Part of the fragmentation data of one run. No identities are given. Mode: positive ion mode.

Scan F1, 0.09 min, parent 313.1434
59.0617 (3), 65.0384 (3), 88.1118 (2), 91.0536 (80), 105.0268 (1), 128.9524 (2), 149.0209 (100), 205.0822 (33), 239.0668 (5), 240.1497 (2), 271.9352 (3), 295.2100 (2), 296.1436 (2), 296.1733 (2), 296.1861 (2), 296.2173 (2), 296.2383 (3), 313.1396 (73)

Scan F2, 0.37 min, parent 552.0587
112.8958 (100), 114.8926 (30), 170.8550 (12), 244.7844 (27), 246.7858 (27), 270.8251 (13), 286.7721 (20), 288.7656 (19), 302.7450 (77), 304.7424 (88), 318.7210 (31), 320.7148 (39), 390.7069 (16), 418.6566 (21), 420.6613 (59), 446.6710 (12), 470.7465 (11), 494.2826 (12)

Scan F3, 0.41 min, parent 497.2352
136.9401 (21), 168.9479 (1), 218.9426 (15), 234.9167 (10), 300.9452 (6), 316.9202 (25), 317.9231 (1), 332.8937 (5), 332.9578 (1), 398.9217 (10), 414.8969 (2), 497.2344 (100)

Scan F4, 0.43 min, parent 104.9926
58.0685 (1), 59.0710 (2), 61.0815 (1), 61.0887 (2), 64.0175 (100), 64.0859 (1), 77.0382 (3), 104.9925 (66)

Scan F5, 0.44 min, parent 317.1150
136.9400 (100), 218.9431 (50), 219.9448 (1), 234.9174 (22), 256.9822 (2), 299.1388 (2), 317.1147 (50)

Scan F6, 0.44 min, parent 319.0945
96.9208 (1), 112.8944 (1), 136.9398 (10), 138.9377 (20), 138.9943 (1), 218.9431 (6), 220.9410 (11), 233.0354 (2), 234.9147 (1), 236.8827 (1), 236.9141 (5), 237.1039 (1), 274.9106 (1), 319.0960 (100)

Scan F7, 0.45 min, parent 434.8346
112.8954 (88), 114.8929 (78), 136.9392 (43), 138.9392 (16), 270.8253 (56), 270.8402 (26), 276.9032 (40), 278.8995 (29), 284.9713 (18), 292.8743 (36), 294.8736 (61), 307.0059 (24), 336.9046 (23), 337.0057 (20), 337.1064 (75), 352.8842 (28), 375.0581 (75), 434.8318 (100)

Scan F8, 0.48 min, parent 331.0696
136.9421 (10), 149.0214 (17), 150.0263 (11), 150.9746 (15), 166.9500 (100), 181.0642 (8), 207.0414 (14), 225.0508 (19), 233.0865 (14), 248.9628 (9), 249.0884 (17), 251.0364 (14), 269.0437 (17), 287.0587 (29), 296.2264 (39), 299.1447 (13), 313.2400 (13), 314.1460 (25)

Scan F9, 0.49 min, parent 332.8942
112.8991 (1), 136.9399 (100), 166.9466 (2), 168.9514 (5), 176.8739 (4), 188.9377 (1), 234.9157 (89), 250.9524 (1), 251.0258 (2), 251.1000 (5), 251.1343 (1), 270.9332 (2), 273.0816 (1), 288.9439 (1), 292.1339 (2), 301.1281 (4), 315.1933 (4), 332.8941 (33)

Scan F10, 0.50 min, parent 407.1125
105.0703 (16), 106.0734 (14), 112.8954 (15), 121.0659 (9), 122.0693 (14), 166.9508 (10), 243.0233 (12), 307.0204 (9), 308.8452 (21), 309.1715 (9), 325.0257 (16), 346.0214 (15), 347.0250 (38), 347.1420 (9), 348.0251 (9), 372.1786 (10), 389.1809 (16), 390.1875 (100)

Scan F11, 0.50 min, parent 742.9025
357.1253 (49), 409.1531 (32), 410.1648 (11), 425.1324 (100), 426.1371 (25), 427.1378 (31), 453.1654 (62), 454.1811 (16), 455.1539 (21), 540.8794 (23), 660.8919 (11), 680.7272 (11), 681.1139 (11), 681.1581 (17), 682.8757 (14), 683.1302 (17), 683.1694 (42), 742.8997 (24)

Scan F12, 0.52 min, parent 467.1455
136.9412 (3), 189.0528 (3), 215.1785 (4), 321.2559 (4), 324.9090 (2), 338.0307 (4), 339.2722 (8), 384.9551 (3), 394.0859 (6), 406.9589 (3), 409.1606 (13), 414.2988 (80), 423.0117 (3), 432.3115 (35), 450.1494 (8), 450.1714 (3), 450.3219 (50), 467.1447 (100)

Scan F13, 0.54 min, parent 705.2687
318.1140 (1), 318.2991 (3), 319.3008 (3), 409.1637 (1), 425.1377 (77), 426.1407 (36), 427.1358 (100), 437.1965 (6), 453.1676 (38), 454.1676 (4), 455.1746 (8), 645.2033 (2), 667.1650 (1)

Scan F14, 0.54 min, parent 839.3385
425.1365 (56), 451.7291 (1), 453.1676 (100), 839.3417 (12)

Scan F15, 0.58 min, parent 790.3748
105.0704 (4), 121.0655 (2), 267.1245 (7), 281.1070 (1), 369.1699 (1), 387.1809 (100), 404.2037 (83), 415.2095 (3), 432.2422 (2), 437.1887 (2), 453.1597 (3), 453.1854 (1), 454.1706 (5), 790.3771 (37)

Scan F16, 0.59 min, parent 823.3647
409.1626 (26), 437.1941 (100), 453.1695 (2), 823.3670 (36)

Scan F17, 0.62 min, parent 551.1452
453.1667 (100), 491.1429 (1), 551.1417 (10)

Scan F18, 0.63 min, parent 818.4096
105.0714 (1), 119.0858 (9), 135.0804 (2), 267.1235 (2), 281.1381 (5), 295.1186 (2), 387.1804 (27), 397.2025 (1), 404.2063 (20), 415.2117 (100), 432.2379 (60), 818.4114 (37)

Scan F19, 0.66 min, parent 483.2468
69.0463 (20), 119.0848 (10), 135.0818 (3), 281.1356 (1), 303.2317 (1), 411.3235 (1), 412.3174 (2), 415.2123 (25), 425.1602 (1), 429.3382 (3), 430.3363 (2), 447.3492 (3), 448.3553 (5), 465.1959 (1), 465.3555 (2), 466.1831 (4), 466.3485 (1), 483.2485 (100)

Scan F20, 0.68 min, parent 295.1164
81.0713 (3), 97.0311 (5), 105.0711 (12), 119.0861 (3), 127.0404 (5), 133.0654 (100), 133.0939 (2), 133.1053 (3), 137.0905 (2), 151.0728 (8), 161.1000 (4), 191.0972 (2), 204.1106 (4), 259.2050 (6), 277.1079 (12), 277.2144 (32), 277.2416 (3), 278.1985 (4)

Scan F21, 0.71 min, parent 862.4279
119.0859 (7), 133.0631 (2), 279.1243 (3), 281.1384 (5), 295.1181 (2), 297.1337 (17), 415.2104 (100), 416.2130 (5), 429.2274 (3), 430.2282 (5), 431.2084 (34), 432.2392 (44), 433.2361 (2), 447.2570 (5), 448.2357 (21), 453.1681 (3), 454.1675 (2), 862.4393 (43)

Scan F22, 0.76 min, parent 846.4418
119.0855 (11), 135.0805 (5), 281.1385 (12), 295.1180 (4), 397.2014 (4), 413.8955 (2), 415.2107 (100), 432.2373 (44), 846.4404 (15)

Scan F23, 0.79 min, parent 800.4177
119.0852 (8), 135.0798 (2), 281.1378 (5), 295.1133 (2), 313.1187 (7), 369.1829 (42), 385.9705 (2), 386.2069 (25), 397.1988 (2), 415.2119 (100), 432.2373 (36), 437.1968 (1), 438.2039 (1), 453.1653 (1), 783.4162 (1), 800.4118 (46)

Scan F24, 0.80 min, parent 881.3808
453.1661 (24), 467.1831 (100), 881.3867 (24)

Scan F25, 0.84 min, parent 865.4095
437.1928 (19), 451.1442 (14), 451.2078 (100), 453.1664 (60), 865.3998 (59)

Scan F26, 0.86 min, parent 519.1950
119.0859 (3), 120.0880 (1), 184.0737 (1), 415.2119 (3), 416.2154 (10), 437.1938 (100), 459.1748 (25), 502.2862 (8), 519.1973 (22)

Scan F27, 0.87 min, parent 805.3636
391.1767 (10), 437.1941 (100), 453.1694 (2), 805.3698 (42)

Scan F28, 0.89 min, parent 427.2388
59.0630 (24), 81.0748 (1), 85.1062 (1), 119.0863 (3), 262.9839 (1), 283.1810 (2), 344.9952 (1), 363.3282 (1), 391.3060 (1), 391.3239 (2), 392.2686 (2), 409.3070 (1), 409.3437 (2), 410.1941 (1), 410.2954 (1), 410.3083 (5), 410.3307 (2), 427.2367 (100)

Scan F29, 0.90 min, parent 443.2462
59.0627 (18), 119.0837 (8), 133.0654 (1), 135.0779 (1), 147.1177 (4), 264.1284 (1), 277.2485 (1), 360.9560 (2), 362.3027 (1), 389.3399 (7), 390.3146 (1), 390.3490 (1), 398.2131 (1), 407.3386 (2), 407.3670 (1), 425.3226 (1), 425.3602 (2), 443.2480 (100)

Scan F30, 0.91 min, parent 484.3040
69.0450 (1), 88.0781 (1), 88.1130 (32), 100.1124 (1), 119.0855 (1), 291.2258 (1), 331.2606 (1), 389.3297 (1), 389.3485 (3), 403.3553 (10), 413.3428 (11), 416.2079 (1), 431.3497 (17), 449.3069 (1), 449.3617 (19), 467.3692 (15), 482.7783 (1), 484.3036 (100)

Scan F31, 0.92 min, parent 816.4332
119.0851 (8), 133.0645 (7), 135.0791 (3), 235.1357 (1), 251.1270 (38), 281.1362 (6), 339.1953 (1), 367.1907 (3), 385.2007 (33), 402.2233 (27), 413.8985 (1), 415.2111 (100), 419.1772 (2), 420.1719 (1), 432.2360 (33), 816.4297 (37)

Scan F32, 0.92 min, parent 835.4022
419.1852 (5), 420.1848 (7), 421.2002 (78), 423.1584 (2), 437.1930 (100), 438.1929 (2), 439.2015 (1), 451.1456 (2), 453.1684 (6), 467.1828 (1), 835.3903 (92)

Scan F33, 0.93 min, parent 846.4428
119.0859 (8), 135.0806 (2), 281.1379 (8), 295.1149 (1), 397.1977 (2), 415.2113 (100), 432.2379 (38), 846.4404 (27)

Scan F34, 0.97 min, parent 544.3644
88.0762 (1), 88.1131 (16), 104.1065 (1), 119.0867 (1), 184.0732 (3), 185.0770 (2), 186.0775 (1), 457.2749 (1), 471.1167 (1), 488.1017 (1), 509.3877 (1), 526.3094 (2), 526.3348 (1), 527.1978 (1), 527.2655 (1), 527.3961 (1), 542.6060 (1), 544.3566 (100)

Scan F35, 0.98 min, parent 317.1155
95.0849 (1), 106.0758 (1), 109.1001 (1), 148.1245 (1), 239.1296 (1), 246.2301 (2), 254.2537 (2), 256.9657 (2), 257.1899 (4), 264.2389 (2), 281.2437 (3), 282.2494 (30), 300.2615 (15), 317.1143 (100)

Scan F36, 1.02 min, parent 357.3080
59.0623 (100), 101.0556 (2), 128.0612 (2), 129.0722 (3), 147.0694 (3), 214.9610 (5), 227.0476 (10), 228.0533 (15), 256.9673 (21), 259.1647 (3), 283.1080 (3), 284.1114 (18), 316.1831 (2), 339.2133 (9), 340.1732 (49), 340.2675 (8), 341.0960 (28), 357.3084 (91)

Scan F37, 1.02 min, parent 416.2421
83.0506 (2), 119.0859 (46), 120.0896 (19), 133.0648 (5), 135.0806 (7), 136.0834 (4), 147.0737 (2), 175.0608 (3), 227.0469 (5), 235.1487 (4), 265.1353 (3), 279.1214 (3), 281.1414 (2), 282.1422 (3), 283.1122 (3), 287.0679 (12), 343.1315 (77), 399.1949 (100)

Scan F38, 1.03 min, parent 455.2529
59.0632 (25), 397.2043 (1), 419.3516 (3), 420.3276 (1), 438.3345 (1), 455.2552 (100)

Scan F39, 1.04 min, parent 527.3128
59.0644 (6), 101.1054 (3), 119.0837 (4), 129.1056 (2), 249.1889 (3), 250.1886 (6), 267.2001 (2), 371.2266 (2), 468.2990 (2), 469.3101 (9), 471.1295 (11), 474.3610 (9), 474.3804 (6), 491.3782 (2), 492.3735 (25), 509.3208 (3), 510.3799 (22), 527.3088 (100)

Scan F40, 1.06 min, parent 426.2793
88.1133 (36), 119.0862 (6), 133.0624 (7), 159.1153 (4), 275.1208 (6), 337.2077 (4), 344.2282 (5), 363.2925 (5), 373.2825 (5), 373.3265 (4), 389.9890 (4), 390.3410 (16), 391.2837 (7), 408.2583 (5), 408.3441 (9), 409.1965 (8), 409.3196 (34), 426.2751 (100)

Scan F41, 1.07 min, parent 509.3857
223.1664 (2), 224.1736 (2), 250.1875 (3), 339.2457 (6), 344.2617 (2), 378.2679 (5), 386.3443 (2), 396.3223 (2), 404.3582 (10), 414.3517 (2), 429.3191 (6), 438.3475 (12), 456.3552 (14), 473.3772 (2), 474.3646 (29), 491.3761 (7), 492.3762 (24), 509.3822 (100)

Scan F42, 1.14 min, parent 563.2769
59.0612 (6), 148.0836 (1), 149.1030 (2), 285.1658 (4), 433.2951 (1), 437.1922 (3), 453.1592 (3), 481.2082 (2), 501.2951 (1), 503.2610 (2), 503.2832 (1), 503.3077 (8), 528.4083 (1), 545.4187 (1), 563.2766 (100)

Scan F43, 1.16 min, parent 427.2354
59.0632 (22), 88.1146 (4), 119.0860 (5), 133.0649 (2), 133.0952 (2), 135.1137 (1), 236.9848 (2), 262.9761 (3), 286.2460 (1), 313.1151 (1), 324.3396 (2), 344.9875 (5), 383.1696 (2), 410.2883 (2), 427.2372 (100)

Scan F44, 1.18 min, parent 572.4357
89.0614 (3), 133.0825 (2), 184.0730 (77), 221.1367 (3), 221.1595 (3), 273.2429 (3), 295.2225 (5), 295.2370 (2), 309.2039 (3), 501.4063 (6), 512.2078 (2), 531.3253 (3), 537.3920 (3), 537.4169 (10), 554.3090 (3), 555.3999 (16), 555.4244 (20), 572.4377 (100)

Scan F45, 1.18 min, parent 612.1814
205.0421 (4), 215.1403 (3), 223.0521 (5), 243.1768 (3), 260.9971 (4), 271.2118 (4), 274.2744 (2), 279.1177 (16), 335.1765 (12), 483.0463 (4), 509.1923 (3), 509.2297 (2), 539.0997 (24), 552.2308 (4), 559.4532 (3), 577.4677 (2), 595.1628 (100), 610.5267 (1)

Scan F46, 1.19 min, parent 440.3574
89.0626 (8), 102.1232 (3), 133.0858 (15), 177.1104 (7), 180.9757 (3), 185.1906 (3), 198.9949 (3), 229.2157 (6), 273.2506 (4), 283.1791 (24), 289.1503 (3), 359.3067 (4), 405.2730 (3), 405.3060 (5), 405.3313 (4), 423.2337 (5), 423.3342 (74), 440.3618 (100)

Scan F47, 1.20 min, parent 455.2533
59.0631 (43), 119.0876 (3), 133.0684 (2), 279.1200 (1), 397.2082 (1), 401.3377 (2), 414.2573 (1), 419.3351 (1), 419.3589 (1), 420.3232 (1), 455.2547 (100)

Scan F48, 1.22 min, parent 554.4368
343.2581 (5), 379.2871 (5), 391.2809 (5), 391.3506 (5), 413.2682 (20), 465.3881 (6), 483.2477 (10), 483.3829 (14), 495.3219 (7), 496.3265 (14), 496.3511 (5), 501.3965 (42), 507.2550 (7), 519.4091 (100), 537.4158 (77), 542.3224 (31), 543.3307 (8), 554.4318 (56)

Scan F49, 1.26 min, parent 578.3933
104.1071 (2), 184.0720 (13), 451.1624 (1), 502.3266 (7), 520.3383 (100), 578.3922 (16)

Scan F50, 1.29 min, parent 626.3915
104.1063 (2), 184.0721 (7), 461.2047 (1), 507.2530 (1), 542.3186 (1), 550.3270 (5), 558.2954 (2), 564.3143 (2), 566.2997 (1), 566.3220 (1), 568.3400 (100), 591.4594 (2), 626.3895 (16)

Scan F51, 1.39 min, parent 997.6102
184.0728 (2), 496.3407 (15), 502.3251 (3), 520.3388 (100), 542.3199 (10), 543.3231 (8), 558.2946 (2), 559.2960 (1), 582.2913 (2), 583.2952 (3)

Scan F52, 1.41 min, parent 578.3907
104.1066 (2), 184.0730 (10), 451.1678 (1), 502.3289 (7), 518.3218 (1), 520.3394 (100), 561.2731 (1), 578.3927 (15)

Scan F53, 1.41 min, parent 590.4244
89.0588 (1), 133.0879 (4), 177.1073 (2), 221.1408 (1), 247.2015 (1), 291.2352 (4), 403.2446 (1), 415.2019 (1), 427.2981 (1), 441.3275 (1), 447.2578 (4), 529.3765 (1), 531.2440 (5), 531.2713 (1), 555.4451 (2), 573.3984 (21), 573.4520 (1), 590.4243 (100)

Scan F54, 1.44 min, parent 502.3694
62.0625 (3), 88.1132 (6), 119.0860 (4), 133.0951 (3), 189.1626 (4), 203.1788 (5), 216.0645 (3), 269.2275 (6), 287.2367 (7), 313.2708 (7), 330.2802 (12), 359.2049 (5), 361.2738 (100), 441.2391 (6), 443.2734 (16), 484.2819 (66), 485.2913 (9), 485.3480 (17)

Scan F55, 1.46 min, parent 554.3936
184.0731 (29), 478.3295 (5), 496.3391 (100), 519.4027 (2), 537.4139 (2), 554.3920 (18)

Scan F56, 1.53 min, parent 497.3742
60.0834 (2), 86.0976 (6), 87.1006 (2), 104.1075 (26), 105.1107 (11), 125.0000 (10), 126.0035 (1), 166.0627 (4), 167.0651 (1), 184.0728 (100), 185.0758 (57), 258.1092 (5), 259.1130 (2), 313.2746 (4), 314.2773 (12), 420.2571 (6), 479.3326 (85), 495.7627 (7)

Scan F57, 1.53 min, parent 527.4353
59.0635 (12), 104.1079 (8), 162.9487 (5), 184.0693 (11), 386.2842 (5), 459.2504 (19), 460.2400 (8), 461.2549 (6), 477.2197 (16), 478.3299 (7), 492.3801 (9), 499.2151 (4), 510.3247 (24), 518.3177 (44), 519.3286 (43), 520.3122 (6), 520.3405 (11), 527.4395 (100)

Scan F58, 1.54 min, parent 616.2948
104.1081 (4), 146.9772 (2), 184.0668 (2), 203.0046 (2), 262.0824 (3), 313.2736 (2), 453.1797 (8), 459.2446 (18), 475.2224 (18), 496.3338 (4), 498.3535 (5), 500.2468 (2), 513.1948 (16), 518.3202 (63), 534.2949 (92), 556.2845 (5), 557.1639 (21), 616.2926 (100)

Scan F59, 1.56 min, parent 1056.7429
459.2469 (4), 496.3404 (2), 518.3214 (100), 534.2957 (3), 535.2922 (1), 1056.7466 (67)

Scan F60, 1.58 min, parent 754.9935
104.1082 (3), 184.0715 (5), 459.2453 (16), 478.3307 (5), 479.3293 (1), 496.3386 (74), 497.3434 (7), 518.3199 (100), 519.3237 (9), 599.4357 (1), 754.9876 (13)

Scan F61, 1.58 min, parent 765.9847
104.1081 (2), 459.2465 (21), 460.2466 (2), 518.3210 (100), 519.3230 (12), 534.2894 (1), 765.9819 (27)

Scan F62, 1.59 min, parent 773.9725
104.1059 (3), 459.2510 (10), 460.2611 (1), 475.2168 (8), 476.2268 (1), 496.3398 (4), 518.3190 (32), 519.3185 (2), 519.3449 (1), 534.2933 (100), 535.2955 (8), 611.1628 (2), 773.9700 (19)

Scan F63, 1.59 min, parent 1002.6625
104.1071 (1), 459.2465 (1), 478.3287 (1), 496.3401 (16), 497.3443 (2), 510.3532 (1), 518.3167 (11), 519.3201 (1), 534.2927 (13), 599.4416 (1), 754.9792 (1), 991.6697 (64), 992.6628 (15), 999.4479 (1), 1002.6546 (100)

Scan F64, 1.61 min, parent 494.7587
104.1056 (30), 184.0724 (100), 277.2205 (35), 431.3743 (61), 441.3695 (88), 458.3719 (63), 459.3680 (36), 476.3250 (27), 477.2964 (37), 478.3423 (46)

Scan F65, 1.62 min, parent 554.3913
104.1073 (3), 184.0728 (13), 478.3291 (9), 496.3383 (100), 554.3922 (14)

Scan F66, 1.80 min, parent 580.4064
104.1079 (2), 184.0735 (10), 504.3441 (8), 522.3558 (100), 580.4096 (15)

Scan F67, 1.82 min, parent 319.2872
151.0952 (100), 155.0710 (32), 163.1440 (65), 214.9572 (56), 285.1119 (22)

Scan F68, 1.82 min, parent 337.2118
59.0626 (100), 89.0597 (6), 90.0618 (2), 123.0832 (2), 133.0872 (4), 134.0919 (1), 151.0969 (31), 152.0996 (19), 170.1694 (1), 201.0470 (3), 277.0244 (1), 279.0949 (4), 319.1959 (2), 319.2872 (3), 320.2345 (2), 320.2861 (21), 337.2147 (53)

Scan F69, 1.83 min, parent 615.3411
89.0602 (12), 133.0848 (30), 134.0894 (8), 177.1124 (15), 178.1163 (5), 221.1369 (4), 265.1679 (4), 415.2533 (80), 416.2566 (100), 598.4599 (17), 615.3469 (27)

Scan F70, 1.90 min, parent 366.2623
88.0784 (3), 88.1133 (100), 279.0942 (4), 325.2117 (14), 331.2449 (1), 331.2647 (1), 366.2653 (28)

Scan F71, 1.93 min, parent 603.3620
301.1412 (20), 323.1826 (2), 325.2104 (100), 542.1877 (1), 545.3359 (5), 585.4620 (1), 603.3622 (55)

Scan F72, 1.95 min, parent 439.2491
107.0871 (3), 119.0845 (3), 135.0785 (7), 159.1113 (3), 161.1313 (4), 207.1019 (9), 263.1266 (8), 267.2837 (7), 285.2961 (3), 305.1729 (5), 319.1947 (100), 320.1978 (4), 337.1933 (3), 379.2144 (20), 404.3190 (4), 421.2921 (4), 422.3559 (7), 439.2484 (97)

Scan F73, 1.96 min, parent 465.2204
119.0857 (14), 197.0745 (14), 213.0544 (20), 220.1259 (30), 223.1532 (12), 223.1706 (14), 235.1477 (100), 237.1639 (40), 259.0136 (33), 281.1081 (15), 313.1362 (12), 331.1466 (67), 409.1092 (12), 412.3261 (15), 430.3426 (24), 448.2283 (25), 448.3557 (49), 465.2212 (61)

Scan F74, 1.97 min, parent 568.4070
104.1082 (2), 184.0732 (10), 492.3439 (7), 510.3557 (100), 568.4081 (16)

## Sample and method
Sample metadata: run type: pooled QC
Dataset: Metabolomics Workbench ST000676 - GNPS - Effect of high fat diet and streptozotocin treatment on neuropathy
